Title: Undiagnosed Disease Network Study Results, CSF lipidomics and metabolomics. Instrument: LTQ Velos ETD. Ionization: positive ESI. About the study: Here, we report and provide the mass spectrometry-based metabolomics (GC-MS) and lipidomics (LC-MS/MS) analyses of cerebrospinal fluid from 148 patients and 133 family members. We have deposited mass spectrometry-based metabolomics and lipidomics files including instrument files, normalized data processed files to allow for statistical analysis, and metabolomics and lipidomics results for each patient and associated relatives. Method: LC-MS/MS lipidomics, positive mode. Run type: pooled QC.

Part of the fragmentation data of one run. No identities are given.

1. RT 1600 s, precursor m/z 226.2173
209.1350: 8; 208.1559: 20; 184.1560: 12; 169.1177: 11; 168.1674: 27; 167.1353: 76; 166.0936: 92; 150.1461: 17; 142.0715: 6; 141.1266: 49; 127.1441: 5; 123.1531: 11; 100.0863: 100; 86.1050: 80; 72.0764: 9

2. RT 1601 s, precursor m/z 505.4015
505.3959: 100; 497.0920: 30; 488.3479: 13; 487.3503: 36; 459.3103: 5; 447.2748: 12; 446.3251: 3; 445.3741: 8; 431.2003: 5; 429.3600: 4; 423.3959: 3; 420.2972: 3; 417.2035: 3; 387.1693: 3; 365.0781: 3; 357.3625: 3; 356.1714: 3; 283.1318: 3; 281.2446: 5; 253.1384: 13; 221.1951: 3; 197.1441: 3

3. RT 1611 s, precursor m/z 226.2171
226.2206: 100; 209.2242: 3; 208.2227: 4; 184.2031: 2; 169.0995: 2; 168.1796: 7; 166.0839: 23; 150.1909: 5; 141.1695: 13; 140.0995: 2; 100.1124: 26; 86.1128: 21

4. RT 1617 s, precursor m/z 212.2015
212.1987: 100; 195.2438: 6; 194.1860: 7; 170.1082: 5; 155.1927: 7; 154.1647: 9; 153.0841: 12; 152.1118: 17; 141.1817: 29; 123.1507: 7; 100.1078: 29; 86.1092: 56; 72.0900: 29

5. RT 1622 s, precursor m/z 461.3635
443.3704: 10; 403.2203: 4; 401.2036: 5; 321.1725: 31; 307.1626: 39; 303.1700: 81; 289.0937: 100; 155.0878: 61; 148.9922: 11; 141.0984: 95; 113.1429: 9; 99.1277: 47; 85.1047: 42; 83.1021: 8

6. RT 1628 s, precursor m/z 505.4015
497.4949: 23; 496.8226: 46; 488.2773: 100; 487.3253: 100; 470.3069: 8; 469.3488: 12; 459.1483: 8; 447.2711: 19; 446.4525: 12; 445.3229: 18; 429.3062: 9; 428.2298: 7; 419.9362: 13; 417.2838: 17; 407.4184: 8; 391.2021: 8; 361.0649: 7; 333.1784: 8; 281.0237: 11; 268.9776: 18; 266.9842: 6; 252.9907: 24

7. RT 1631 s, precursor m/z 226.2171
226.2147: 100; 209.2573: 3; 208.1354: 4; 184.2260: 2; 169.2154: 2; 167.1551: 15; 166.0783: 17; 150.1985: 5; 141.0877: 12; 128.1678: 1; 126.1097: 2; 123.1529: 4; 100.1050: 26; 86.1228: 21

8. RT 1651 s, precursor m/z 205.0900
188.1630: 6; 187.1892: 21; 164.0251: 8; 163.1604: 12; 149.0959: 100; 145.0592: 4; 121.1599: 6

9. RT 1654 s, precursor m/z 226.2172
209.2028: 16; 208.2045: 13; 184.2187: 12; 168.1866: 29; 167.1638: 70; 166.0950: 94; 165.1189: 5; 150.0966: 26; 123.1585: 16; 122.1022: 5; 100.1333: 100; 86.0894: 89

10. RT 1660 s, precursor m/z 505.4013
505.3969: 100; 497.0628: 44; 488.4860: 16; 487.5136: 33; 469.2083: 3; 461.2347: 3; 447.2046: 14; 445.1794: 10; 431.3199: 4; 420.9899: 4; 417.3627: 5; 402.9411: 3; 399.2239: 4; 391.0062: 3; 375.3256: 6; 362.8232: 3; 333.9145: 3; 296.1683: 3; 293.2770: 2; 283.2271: 3; 253.1736: 7; 123.1620: 3

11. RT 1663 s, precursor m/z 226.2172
226.2155: 100; 208.2234: 4; 180.1428: 1; 167.1695: 15; 166.1389: 21; 165.1828: 1; 141.1150: 14; 100.1033: 22; 86.1186: 19

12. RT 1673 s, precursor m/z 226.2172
209.1336: 19; 208.1448: 19; 168.1869: 34; 167.1650: 81; 166.1296: 95; 155.1711: 4; 150.0547: 19; 141.1018: 61; 140.1806: 9; 126.1576: 5; 123.1252: 18; 122.1282: 5; 100.1148: 100; 86.1027: 99

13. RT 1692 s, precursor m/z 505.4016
505.4054: 100; 497.0571: 33; 496.2578: 5; 488.3556: 20; 487.4019: 25; 469.3863: 6; 461.3048: 5; 447.2230: 10; 446.2395: 7; 445.2592: 11; 431.3415: 6; 429.3537: 4; 428.4028: 4; 421.1415: 4; 420.3317: 3; 417.3907: 8; 393.3772: 4; 387.2537: 3; 375.1784: 5; 283.1228: 3; 253.0217: 3; 243.1359: 3

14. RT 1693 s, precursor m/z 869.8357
584.5686: 37; 582.5523: 100; 253.2536: 5; 95.0857: 6

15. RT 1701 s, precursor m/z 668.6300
659.8740: 8; 651.6190: 14; 650.5934: 9; 371.3559: 66; 370.3593: 100; 369.3285: 41; 311.3079: 8

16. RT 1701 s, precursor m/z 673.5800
673.5779: 100; 305.2189: 4; 304.2473: 62; 303.2941: 85

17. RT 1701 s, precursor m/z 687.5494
446.2748: 74; 398.2469: 94; 395.0318: 71; 347.3304: 79; 341.8089: 83; 315.9061: 87; 257.8828: 100; 210.8006: 74; 205.1216: 76; 197.8616: 77; 177.1257: 74

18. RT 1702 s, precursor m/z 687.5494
678.6429: 18; 670.6951: 47; 669.5242: 100; 655.5413: 7; 645.7530: 7; 630.7242: 6; 629.4647: 26; 627.3777: 22; 611.5251: 9; 599.7042: 8; 557.3902: 7; 556.6620: 9; 555.3792: 7; 527.1658: 7; 525.3625: 7; 524.4201: 10; 478.4535: 8; 432.1578: 7; 417.4819: 9; 385.1367: 7; 369.2063: 8; 365.3929: 7

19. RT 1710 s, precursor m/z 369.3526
369.3489: 100; 287.3012: 33; 273.2570: 17; 259.2347: 25; 257.2256: 24; 247.2646: 14; 243.2131: 45; 233.2474: 32; 229.1868: 14; 219.2249: 14; 217.2056: 12; 215.1789: 19; 205.2569: 8; 203.1813: 26; 189.1674: 22; 179.2274: 9; 175.1509: 18; 163.1426: 9; 161.1387: 33; 149.1395: 15; 147.1234: 22; 135.1073: 26

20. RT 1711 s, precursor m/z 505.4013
505.4080: 100; 499.1756: 3; 497.4898: 16; 496.8668: 32; 488.3039: 28; 487.4209: 28; 469.2835: 3; 463.3292: 4; 461.3441: 3; 459.2516: 4; 448.2183: 5; 447.2552: 9; 446.2062: 3; 445.2889: 13; 428.3517: 4; 421.1922: 11; 419.9560: 4; 417.3614: 5; 393.0227: 3; 356.2115: 4; 345.2167: 4; 253.1379: 6

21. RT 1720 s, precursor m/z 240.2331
223.1673: 22; 222.2126: 20; 198.2062: 7; 194.1314: 7; 182.2244: 19; 181.1902: 100; 180.1203: 54; 179.0532: 5; 164.1987: 27; 142.1276: 7; 141.1780: 31; 136.1200: 5; 123.1533: 14; 86.1091: 18

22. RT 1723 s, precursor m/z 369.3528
369.3501: 100; 351.2102: 10; 287.2453: 25; 273.2518: 18; 259.2438: 24; 257.2231: 26; 247.1783: 11; 243.1797: 37; 233.2246: 33; 229.2288: 14; 219.2168: 16; 217.1867: 11; 215.1652: 14; 205.1573: 10; 203.1267: 26; 189.1573: 22; 175.1458: 20; 163.1302: 9; 161.1484: 30; 149.1197: 15; 147.1335: 21; 135.0942: 25

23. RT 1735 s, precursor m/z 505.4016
497.0814: 100; 488.3881: 24; 487.3625: 48; 469.4791: 6; 463.4772: 7; 460.4982: 5; 459.1701: 8; 448.3464: 6; 447.3238: 25; 445.1271: 15; 431.2511: 6; 423.2083: 7; 421.0957: 8; 420.0070: 8; 401.2076: 7; 391.2567: 5; 375.3074: 11; 361.3460: 6; 355.2662: 6; 345.2088: 5; 299.1641: 5; 269.0492: 5

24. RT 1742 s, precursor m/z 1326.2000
1326.2128: 100; 1308.4424: 6; 1307.6089: 2; 1296.2151: 15; 1290.2421: 3; 1284.2379: 4; 1268.9703: 3; 1266.5201: 3; 1208.2314: 4; 1180.6279: 4; 1071.8094: 2; 1047.9596: 3; 1005.1071: 5; 991.7454: 3; 986.7435: 5; 977.9688: 5; 976.9308: 3; 957.8452: 3; 675.7396: 3; 674.7332: 3; 473.3627: 2; 373.2724: 4

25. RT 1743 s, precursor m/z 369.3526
313.2633: 23; 287.2398: 69; 285.3133: 21; 273.2592: 47; 259.2351: 60; 257.2316: 65; 247.2066: 23; 243.2184: 100; 233.2147: 72; 229.1987: 35; 219.2098: 33; 217.2561: 23; 215.1526: 36; 205.1725: 27; 203.1656: 54; 189.1564: 57; 175.1548: 47; 163.1355: 24; 161.1247: 80; 149.0939: 37; 147.1771: 48; 135.0815: 60

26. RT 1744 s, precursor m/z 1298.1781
1281.0143: 9; 1280.1692: 100; 1269.0646: 13; 1268.1444: 19; 1267.4366: 9; 1263.6296: 15; 1255.0571: 12; 1252.0458: 8; 1250.1594: 36; 1248.9788: 21; 1245.3940: 7; 1244.4771: 13; 1238.3344: 10; 1200.2594: 17; 1149.0487: 10; 997.9683: 12; 720.7322: 15; 677.7723: 18; 674.8835: 11; 673.5472: 60; 445.3179: 9; 423.3942: 10

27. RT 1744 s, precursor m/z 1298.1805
1156.4385: 79; 1060.9540: 100; 920.6403: 92; 715.6895: 78; 663.7953: 81; 523.8168: 94; 499.5861: 73; 455.1354: 80; 422.8214: 75; 405.4020: 89; 388.8087: 95; 257.9095: 82; 238.7731: 75; 110.1115: 72

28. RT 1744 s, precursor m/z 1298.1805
1281.4224: 22; 1280.2645: 24; 1279.3010: 100; 1269.2797: 9; 1267.4474: 8; 1249.6562: 9; 1241.9231: 10; 1240.7068: 18; 1238.4099: 17; 1236.8060: 16; 1235.0631: 10; 1216.3680: 12; 1209.6854: 19; 1170.7939: 15; 1148.7410: 9; 1092.3534: 9; 1063.5731: 15; 1045.9126: 9; 1044.0273: 11; 859.0374: 10; 685.3957: 9; 673.6209: 26

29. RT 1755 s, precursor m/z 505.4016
505.4075: 100; 497.1882: 49; 496.5497: 6; 488.4274: 32; 487.3388: 28; 470.2379: 4; 469.2170: 4; 463.2033: 6; 459.3596: 4; 448.2983: 5; 447.2600: 28; 446.1670: 6; 445.2270: 13; 431.4139: 5; 429.4764: 5; 421.0778: 6; 420.2777: 6; 417.3268: 5; 316.9270: 4; 307.3381: 3; 271.0844: 3; 267.2384: 3

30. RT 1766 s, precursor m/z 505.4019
497.4615: 29; 496.8122: 100; 488.3673: 52; 487.3333: 57; 472.8448: 6; 469.4648: 12; 448.2192: 10; 447.2347: 49; 446.2691: 6; 445.2801: 23; 428.1935: 6; 420.9602: 21; 419.9236: 10; 417.1731: 20; 407.1381: 8; 391.2494: 7; 384.2091: 9; 354.9519: 11; 345.2160: 7; 333.2790: 7; 305.3104: 6; 283.0868: 7
